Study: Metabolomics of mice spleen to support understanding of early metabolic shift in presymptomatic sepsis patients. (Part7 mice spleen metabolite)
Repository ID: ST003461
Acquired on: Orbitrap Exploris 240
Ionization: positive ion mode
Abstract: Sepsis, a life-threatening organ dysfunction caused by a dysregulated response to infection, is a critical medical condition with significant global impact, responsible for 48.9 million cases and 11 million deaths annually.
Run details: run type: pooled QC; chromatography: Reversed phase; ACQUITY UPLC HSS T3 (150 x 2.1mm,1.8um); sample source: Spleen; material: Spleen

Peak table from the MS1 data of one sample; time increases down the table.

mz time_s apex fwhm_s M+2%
722.863 385 3.3e5 3 -
692.361 385 2.0e6 3 -
306.145 385 1.9e6 3 -
149.074 385 1.7e6 3 -
301.119 385 1.6e6 3 -
285.124 385 5.7e5 3 -
414.263 385 4.7e5 3 -
582.289 385 4.3e5 7 -
371.229 386 1.8e6 3 -
412.259 386 1.3e6 3 -
402.233 386 9.0e5 3 -
393.211 386 7.3e5 3 -
366.202 386 5.8e5 5 -
653.317 386 5.0e5 3 -
326.207 386 4.4e5 4 -
566.318 386 3.6e5 3 -
318.203 386 2.8e5 3 -
383.229 386 2.7e5 3 -
877.206 387 1.6e6 3 -
317.147 387 1.2e6 2 -
390.740 387 1.1e6 3 -
672.010 387 9.1e5 3 -
594.022 387 8.0e5 3 -
514.731 387 6.0e5 3 -
768.373 387 5.0e5 5 -
531.609 387 4.5e5 3 -
794.408 387 4.4e5 7 -
529.938 387 4.2e5 5 -
393.250 387 4.1e5 3 -
726.756 387 2.7e5 3 -
202.078 387 2.9e6 4 -
234.134 387 2.5e6 3 -
794.906 387 2.3e6 3 -
724.392 387 2.2e6 3 -
724.644 387 1.8e6 3 -
876.954 387 1.6e6 3 -
742.647 387 1.1e6 3 -
303.132 387 1.1e6 3 -
763.398 387 1.1e6 3 -
724.142 387 1.1e6 3 -
203.086 387 9.1e5 4 -
724.895 387 9.0e5 3 -
876.704 387 8.5e5 3 -
742.898 387 8.1e5 3 -
717.837 387 7.9e5 3 -
579.715 387 7.2e5 3 -
701.764 387 6.3e5 3 -
494.258 387 6.1e5 3 -
583.377 387 6.0e5 5 -
85.326 387 5.4e5 3 -
579.916 387 4.3e5 3 -
520.629 387 4.2e5 3 -
202.180 387 4.0e5 3 -
647.367 387 4.0e5 5 -
647.115 387 3.6e5 3 -
537.599 387 3.5e5 3 -
524.950 387 3.5e5 3 -
705.390 387 3.4e5 3 -
596.584 388 1.6e6 3 -
644.341 388 1.6e6 4 -
596.834 388 1.6e6 3 -
652.854 388 1.6e6 3 -
421.256 388 1.3e6 3 -
316.223 388 1.2e6 3 -
650.308 388 1.0e6 3 -
334.140 388 8.8e5 3 -
491.240 388 8.5e5 2 -
467.562 388 8.3e5 3 -
583.584 388 7.3e5 3 -
600.824 388 7.0e5 3 -
609.338 388 6.0e5 3 -
778.442 388 5.4e5 3 -
802.435 388 4.6e5 5 -
570.292 388 4.2e5 3 -
429.235 388 4.2e5 3 -
600.024 388 3.2e5 3 -
520.314 389 2.0e6 5 -
567.290 389 1.6e6 3 -
818.788 389 1.0e6 3 -
583.835 389 7.9e5 3 -
719.382 389 3.9e5 3 -
440.250 389 3.4e5 3 -
573.817 389 2.6e6 3 -
314.090 389 2.5e6 3 -
159.092 389 1.5e6 3 -
356.162 389 1.3e6 3 -
185.128 389 9.4e5 3 -
595.663 389 9.3e5 3 -
768.904 389 7.7e5 2 -
769.153 389 7.0e5 4 -
117.070 389 6.8e5 4 -
610.311 389 6.7e5 3 -
513.275 389 6.0e5 3 -
581.786 389 5.8e5 3 -
249.127 389 4.2e5 3 -
170.060 389 4.2e5 3 -
671.401 389 4.0e5 3 -
504.795 389 3.8e5 3 -
612.320 389 3.4e5 3 -
350.172 389 3.3e5 4 -
205.083 389 3.2e5 4 -
458.309 390 2.1e6 3 -
748.134 390 1.5e6 3 -
538.269 390 1.4e6 3 -
748.385 390 1.2e6 3 -
747.884 390 7.3e5 3 -
559.672 390 7.1e5 3 -
316.127 390 7.0e5 4 -
421.212 390 6.3e5 3 -
848.810 390 5.8e5 3 -
732.367 390 5.5e5 2 -
586.332 390 3.1e5 3 -
227.175 391 2.8e6 4 -
528.936 391 2.4e6 3 -
646.034 391 1.8e6 3 -
569.377 391 1.5e6 3 -
373.281 391 1.5e6 3 -
540.282 391 1.1e6 3 -
657.324 391 9.3e5 3 -
776.102 391 9.2e5 3 -
438.551 391 8.1e5 3 -
792.900 391 7.6e5 3 -
632.730 391 5.2e5 3 -
104.053 391 4.8e5 3 -
674.405 391 4.8e5 4 -
794.164 391 3.6e5 3 -
633.132 391 3.2e5 3 -
401.287 391 2.7e6 3 -
387.260 391 2.5e6 3 -
533.348 391 1.7e6 3 -
309.145 391 1.7e6 3 -
790.661 391 1.1e6 4 -
320.124 391 1.0e6 3 -
244.174 391 1.0e6 3 -
790.911 391 9.2e5 3 -
617.847 391 8.7e5 3 -
823.460 391 7.8e5 3 -
446.260 391 6.3e5 4 -
409.242 391 5.8e5 3 -
790.410 391 5.6e5 3 -
632.931 391 5.0e5 3 -
424.753 391 4.0e5 3 -
799.781 391 3.1e5 3 -
613.826 392 1.8e6 3 -
451.219 392 1.8e6 6 -
166.086 392 1.3e6 3 -
616.936 392 1.1e6 3 -
72.081 392 1.1e6 5 -
818.098 392 9.8e5 3 -
614.578 392 6.6e5 3 -
666.347 392 6.1e5 3 -
174.149 392 5.8e5 3 -
673.831 392 5.7e5 3 -
528.482 392 4.1e5 3 -
572.296 392 3.9e5 3 -
324.190 392 3.8e5 3 -
487.290 392 3.7e5 5 -
898.105 392 3.3e5 3 -
473.201 392 3.3e5 4 -
626.811 392 3.1e5 3 -
717.706 392 3.1e5 3 -
552.089 392 2.7e5 3 -
771.169 393 2.7e6 3 -
642.833 393 2.5e6 3 -
614.077 393 2.0e6 3 -
642.583 393 1.9e6 3 -
770.668 393 1.8e6 3 -
631.717 393 1.1e6 3 -
694.852 393 8.9e5 3 -
381.724 393 8.9e5 3 -
643.335 393 8.5e5 3 -
702.587 393 8.2e5 3 -
617.137 393 8.0e5 3 -
674.081 393 7.9e5 3 -
694.603 393 7.8e5 3 -
702.838 393 7.0e5 3 -
666.097 393 6.7e5 3 -
856.440 393 6.5e5 3 -
392.218 393 6.2e5 3 -
569.402 393 6.1e5 3 -
449.240 393 5.5e5 3 -
76.596 393 5.3e5 3 -
693.873 393 4.4e5 2 -
76.624 393 4.2e5 3 -
925.801 393 3.9e5 3 -
528.883 393 3.9e5 3 -
551.888 393 3.9e5 3 -
837.177 393 3.5e5 3 -
76.568 393 3.5e5 3 -
936.447 393 3.4e5 3 -
486.255 393 3.3e5 3 -
609.321 393 2.9e5 4 -
471.221 393 2.7e5 3 -
285.124 393 1.3e6 3 -
164.074 393 1.2e6 2 -
320.161 393 1.2e6 3 -
580.294 393 1.0e6 3 -
345.213 393 6.1e5 5 -
503.325 393 5.4e5 3 -
591.304 393 3.4e5 3 -
